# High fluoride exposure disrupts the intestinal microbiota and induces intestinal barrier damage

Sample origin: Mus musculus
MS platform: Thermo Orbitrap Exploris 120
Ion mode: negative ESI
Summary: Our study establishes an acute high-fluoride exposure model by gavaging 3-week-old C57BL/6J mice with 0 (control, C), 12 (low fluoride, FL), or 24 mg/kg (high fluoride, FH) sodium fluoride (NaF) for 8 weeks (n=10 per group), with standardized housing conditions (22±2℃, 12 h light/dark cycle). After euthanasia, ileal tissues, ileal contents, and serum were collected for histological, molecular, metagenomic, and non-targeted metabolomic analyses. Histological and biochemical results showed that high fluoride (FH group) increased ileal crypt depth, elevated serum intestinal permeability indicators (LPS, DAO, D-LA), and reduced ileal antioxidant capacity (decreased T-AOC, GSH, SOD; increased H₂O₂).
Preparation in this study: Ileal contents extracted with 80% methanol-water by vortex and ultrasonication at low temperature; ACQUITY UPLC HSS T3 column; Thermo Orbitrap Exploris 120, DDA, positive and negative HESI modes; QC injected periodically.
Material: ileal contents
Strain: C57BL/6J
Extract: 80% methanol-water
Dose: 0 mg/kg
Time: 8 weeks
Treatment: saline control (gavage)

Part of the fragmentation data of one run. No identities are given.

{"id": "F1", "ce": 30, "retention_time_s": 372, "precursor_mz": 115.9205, "peak_list": [[115.9204,100],[99.9257,3]]}

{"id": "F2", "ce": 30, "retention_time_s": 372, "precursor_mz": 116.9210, "peak_list": [[99.9257,100]]}

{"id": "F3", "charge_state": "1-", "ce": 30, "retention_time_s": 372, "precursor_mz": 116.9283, "peak_list": [[116.9284,100],[99.9257,2]]}

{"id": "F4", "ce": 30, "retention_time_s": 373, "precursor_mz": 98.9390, "peak_list": [[98.9389,100],[97.9312,1]]}

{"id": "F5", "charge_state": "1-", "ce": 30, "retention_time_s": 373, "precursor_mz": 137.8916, "peak_list": [[137.8914,100],[99.9254,1]]}

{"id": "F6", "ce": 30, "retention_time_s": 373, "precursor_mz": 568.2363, "peak_list": [[568.2327,3],[550.2277,4],[532.2161,2],[522.4910,3],[508.3395,14],[506.2349,6],[488.2224,3],[428.1870,3],[422.3026,3],[416.1875,3],[283.2635,100],[242.0796,3],[224.0676,3],[218.9751,4],[216.9595,2],[156.9230,5],[100.9334,15]]}

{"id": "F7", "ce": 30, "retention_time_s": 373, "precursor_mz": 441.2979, "peak_list": [[397.2625,31],[393.2687,16],[379.2582,21],[308.9221,16],[180.0672,33],[118.9265,28],[117.9284,35],[116.9284,100],[100.9334,38],[68.9504,13]]}

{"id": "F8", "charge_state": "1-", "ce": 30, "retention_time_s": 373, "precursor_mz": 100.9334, "peak_list": [[100.9334,100],[99.9258,1]]}

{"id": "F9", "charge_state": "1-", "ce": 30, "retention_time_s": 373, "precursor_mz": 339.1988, "peak_list": [[339.1989,100],[271.2285,1],[146.9386,1],[145.9062,1]]}

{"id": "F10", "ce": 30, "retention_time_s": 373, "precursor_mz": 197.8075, "peak_list": [[197.8076,100],[162.8388,61],[160.8418,21]]}

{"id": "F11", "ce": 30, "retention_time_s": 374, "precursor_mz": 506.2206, "peak_list": [[470.1994,2],[444.2212,23],[426.2094,4],[426.1768,3],[408.2013,4],[382.1827,2],[309.2798,4],[277.2165,3],[200.9495,2],[156.9591,5],[156.9233,2],[155.9754,5],[137.8992,5],[128.9655,3],[121.9045,4],[116.9283,100],[100.9334,33],[99.9261,2]]}

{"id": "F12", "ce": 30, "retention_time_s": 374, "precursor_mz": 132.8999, "peak_list": [[132.9000,47],[116.9204,3],[115.9204,100],[100.9334,22]]}

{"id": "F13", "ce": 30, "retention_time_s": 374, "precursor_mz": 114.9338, "peak_list": [[114.9339,100],[99.9257,10],[97.9311,2]]}

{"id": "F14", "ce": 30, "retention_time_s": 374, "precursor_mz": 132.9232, "peak_list": [[132.9230,43],[116.9203,3],[115.9204,100],[100.9334,23]]}

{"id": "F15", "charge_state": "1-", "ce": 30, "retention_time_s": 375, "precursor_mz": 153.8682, "peak_list": [[153.9011,1],[153.8682,100],[153.8353,1]]}

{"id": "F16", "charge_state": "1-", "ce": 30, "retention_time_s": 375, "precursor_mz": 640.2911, "peak_list": [[116.9283,100]]}

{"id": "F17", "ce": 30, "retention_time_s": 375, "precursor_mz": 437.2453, "peak_list": [[437.2518,25],[401.2855,4],[399.2758,3],[393.3734,6],[393.2687,3],[391.2843,26],[391.1781,2],[156.9232,2],[152.9958,22],[116.9280,4],[116.0720,3],[114.9345,8],[100.9337,4],[78.9591,4],[72.9928,2],[61.9883,100]]}

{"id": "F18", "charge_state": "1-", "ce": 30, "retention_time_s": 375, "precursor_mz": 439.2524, "peak_list": [[439.2520,100],[421.2390,3],[395.2616,9],[377.2505,4],[303.2332,1],[116.9283,23],[100.9335,6],[99.9258,2],[84.9386,4],[61.9883,3]]}

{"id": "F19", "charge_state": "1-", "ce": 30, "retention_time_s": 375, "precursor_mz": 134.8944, "peak_list": [[134.9219,1],[134.8943,100],[134.8661,2]]}

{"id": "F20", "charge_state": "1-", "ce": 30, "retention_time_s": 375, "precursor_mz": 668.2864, "peak_list": [[564.2718,3],[144.9232,60],[100.9334,100]]}

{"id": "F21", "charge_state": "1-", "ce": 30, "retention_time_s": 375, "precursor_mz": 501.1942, "peak_list": [[433.3405,2],[368.8505,3],[280.8723,2],[273.9022,2],[172.9544,87],[156.9597,7],[154.9439,81],[147.1837,2],[144.9593,3],[142.9446,3],[128.9651,3],[128.0102,5],[126.9491,11],[116.9283,84],[110.9543,6],[100.9334,100],[99.9261,7],[71.0139,10]]}

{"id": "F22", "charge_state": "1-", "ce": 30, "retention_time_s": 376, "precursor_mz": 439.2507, "peak_list": [[439.2520,100],[421.2408,2],[395.2615,9],[377.2507,3],[303.2325,1],[152.9959,1],[116.9283,24],[100.9334,5],[99.9256,2],[84.9384,3],[61.9883,1]]}

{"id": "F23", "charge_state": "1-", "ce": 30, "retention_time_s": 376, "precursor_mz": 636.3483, "peak_list": [[508.3405,2],[112.9854,100]]}

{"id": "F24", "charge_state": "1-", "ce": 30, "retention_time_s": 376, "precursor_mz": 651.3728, "peak_list": [[128.0099,100]]}

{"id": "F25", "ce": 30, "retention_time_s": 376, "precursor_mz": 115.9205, "peak_list": [[115.9204,100],[99.9257,3]]}

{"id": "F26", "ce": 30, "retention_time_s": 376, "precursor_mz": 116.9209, "peak_list": [[99.9256,100]]}

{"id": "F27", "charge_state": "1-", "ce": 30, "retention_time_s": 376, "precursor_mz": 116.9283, "peak_list": [[116.9284,100],[99.9258,2]]}

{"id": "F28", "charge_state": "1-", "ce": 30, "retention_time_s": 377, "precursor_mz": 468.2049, "peak_list": [[468.2037,10],[433.1924,11],[406.2044,33],[388.1940,5],[322.2737,3],[186.9335,4],[142.9441,7],[141.9601,4],[116.9283,100],[103.0036,2],[100.9334,39]]}

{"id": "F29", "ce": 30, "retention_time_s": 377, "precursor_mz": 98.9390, "peak_list": [[98.9389,100],[98.9068,1],[97.9313,1]]}

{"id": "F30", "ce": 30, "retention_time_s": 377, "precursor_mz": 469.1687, "peak_list": [[434.1936,3],[433.1915,100],[407.2062,28],[406.2048,8],[389.1948,6],[376.1201,2],[241.2166,8],[186.9339,2],[170.9625,4],[143.9448,2],[142.9440,5],[141.9600,3],[119.9078,3],[117.9285,30],[116.9283,83],[103.0034,3],[101.9335,11],[100.9335,37]]}

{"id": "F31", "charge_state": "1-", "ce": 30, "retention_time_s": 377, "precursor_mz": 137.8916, "peak_list": [[137.8914,100],[93.0341,1]]}

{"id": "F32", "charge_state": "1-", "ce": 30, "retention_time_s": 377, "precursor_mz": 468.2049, "peak_list": [[434.1944,5],[433.1914,100],[407.2068,34],[406.2042,10],[389.1967,8],[322.2736,2],[241.2166,9],[186.9334,4],[170.9632,3],[143.9444,2],[142.9440,5],[141.9599,4],[119.9073,3],[117.9284,36],[116.9282,99],[103.0035,3],[101.9335,13],[100.9334,41]]}

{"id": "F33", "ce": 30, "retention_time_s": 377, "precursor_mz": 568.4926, "peak_list": [[509.3434,4],[508.3397,39],[284.2670,7],[283.2633,100],[242.0794,2],[224.0689,10]]}

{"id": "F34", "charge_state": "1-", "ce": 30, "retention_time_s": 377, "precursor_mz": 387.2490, "peak_list": [[351.2721,100],[350.2679,18],[89.0433,3],[88.0402,33]]}

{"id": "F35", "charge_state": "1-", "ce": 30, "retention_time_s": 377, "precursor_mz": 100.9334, "peak_list": [[100.9333,100],[99.9257,1]]}

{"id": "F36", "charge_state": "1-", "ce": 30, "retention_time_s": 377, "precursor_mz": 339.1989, "peak_list": [[339.1988,100],[271.2267,5],[74.0246,2],[73.0701,1],[59.0136,2]]}

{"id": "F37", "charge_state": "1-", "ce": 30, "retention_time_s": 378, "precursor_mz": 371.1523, "peak_list": [[371.1523,25],[353.1420,5],[340.2741,5],[322.2653,2],[309.1518,37],[158.9384,12],[140.9284,7],[116.9283,100],[100.9334,32],[74.0246,4]]}

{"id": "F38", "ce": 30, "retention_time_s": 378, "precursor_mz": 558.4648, "peak_list": [[509.3438,6],[508.3398,41],[284.2672,8],[283.2635,100],[242.0797,3],[224.0689,10],[80.9651,2]]}

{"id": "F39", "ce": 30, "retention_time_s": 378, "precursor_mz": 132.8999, "peak_list": [[132.9000,40],[116.9202,3],[115.9204,100],[100.9334,22]]}

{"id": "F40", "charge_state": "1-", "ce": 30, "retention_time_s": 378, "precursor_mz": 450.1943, "peak_list": [[433.1868,17],[415.1774,12],[405.2642,29],[405.1907,10],[389.1997,8],[305.2678,7],[304.2639,8],[255.2317,12],[171.9388,12],[170.9388,19],[169.9550,8],[165.0748,16],[164.0716,16],[142.9444,14],[101.9335,26],[100.9334,64],[99.9256,100],[87.0087,8]]}

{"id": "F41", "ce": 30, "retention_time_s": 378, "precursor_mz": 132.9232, "peak_list": [[132.9230,43],[116.9202,2],[115.9204,100],[100.9334,22]]}

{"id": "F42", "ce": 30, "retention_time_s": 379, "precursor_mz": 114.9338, "peak_list": [[114.9338,100],[99.9256,11],[97.9310,2],[71.0137,1],[41.9983,1]]}

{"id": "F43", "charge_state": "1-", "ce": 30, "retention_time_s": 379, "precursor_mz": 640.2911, "peak_list": [[116.9282,100]]}

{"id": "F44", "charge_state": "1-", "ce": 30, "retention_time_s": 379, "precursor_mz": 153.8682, "peak_list": [[153.8683,100]]}

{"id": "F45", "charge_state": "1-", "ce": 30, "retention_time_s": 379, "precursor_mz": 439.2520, "peak_list": [[439.2525,100],[421.2404,2],[395.2618,7],[377.2498,4],[371.2592,1],[203.0825,2],[152.9963,1],[130.0877,3],[116.9284,26],[100.9334,6],[99.9257,6],[84.9387,4],[61.9883,1]]}

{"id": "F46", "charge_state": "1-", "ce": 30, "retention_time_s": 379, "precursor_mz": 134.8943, "peak_list": [[134.9215,1],[134.8943,100],[134.8661,2]]}

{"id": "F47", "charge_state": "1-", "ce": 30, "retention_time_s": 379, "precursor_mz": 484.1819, "peak_list": [[484.1767,27],[466.1699,12],[448.2841,32],[419.1759,19],[404.1734,5],[390.1732,5],[290.2482,9],[230.9418,13],[202.9464,7],[187.9236,5],[164.0715,19],[156.9234,6],[147.0119,10],[146.9211,12],[130.9264,10],[116.9284,13],[100.9334,100],[99.0085,11]]}

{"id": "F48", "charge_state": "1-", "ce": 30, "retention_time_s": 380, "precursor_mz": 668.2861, "peak_list": [[564.2728,3],[144.9231,66],[100.9334,100]]}

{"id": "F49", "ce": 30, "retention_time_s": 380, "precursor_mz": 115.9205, "peak_list": [[115.9204,100],[99.9256,3]]}

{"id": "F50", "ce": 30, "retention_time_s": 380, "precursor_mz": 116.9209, "peak_list": [[99.9256,100]]}

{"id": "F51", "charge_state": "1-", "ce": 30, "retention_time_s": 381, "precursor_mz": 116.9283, "peak_list": [[116.9284,100],[99.9256,2]]}

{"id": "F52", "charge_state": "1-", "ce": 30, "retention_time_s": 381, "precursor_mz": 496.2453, "peak_list": [[460.2742,29],[459.2746,7],[458.2720,100],[410.2696,15],[409.2359,21],[180.0665,3],[171.0069,3],[152.9957,46],[150.0394,8],[149.0469,4],[148.0435,70],[116.9290,8],[100.9336,3],[78.9590,5],[65.9962,2]]}

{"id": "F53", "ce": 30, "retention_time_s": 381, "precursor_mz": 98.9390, "peak_list": [[98.9389,100],[97.9311,1]]}

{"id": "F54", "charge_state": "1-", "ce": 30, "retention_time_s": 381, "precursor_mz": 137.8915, "peak_list": [[137.8914,100],[137.0237,1],[136.8914,5]]}

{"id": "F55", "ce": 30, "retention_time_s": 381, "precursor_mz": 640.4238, "peak_list": [[117.9284,5],[116.9282,100]]}

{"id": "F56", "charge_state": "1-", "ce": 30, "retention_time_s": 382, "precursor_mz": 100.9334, "peak_list": [[100.9333,100],[99.9256,1]]}

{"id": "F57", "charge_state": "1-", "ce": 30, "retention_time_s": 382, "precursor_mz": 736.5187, "peak_list": [[736.5154,100],[687.5446,1],[279.2325,1],[277.2165,1],[144.9231,1],[116.9283,1],[100.9333,2]]}

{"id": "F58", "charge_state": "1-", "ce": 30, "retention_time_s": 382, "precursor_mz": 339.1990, "peak_list": [[339.1984,100],[308.1035,1],[209.0535,1],[150.0165,1],[88.0401,1]]}

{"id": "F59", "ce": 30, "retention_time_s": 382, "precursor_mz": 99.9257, "peak_list": [[99.9256,100],[83.9309,3]]}

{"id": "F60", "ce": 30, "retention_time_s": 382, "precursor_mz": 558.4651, "peak_list": [[540.1873,8],[522.1752,4],[509.3463,5],[508.3401,43],[365.0368,4],[284.2672,7],[283.2637,100],[231.9736,4],[230.9409,4],[224.0688,9],[175.0398,5],[146.9212,4],[130.9263,5],[116.9281,4],[100.9334,45],[99.9258,4],[99.0086,4],[80.9651,5]]}
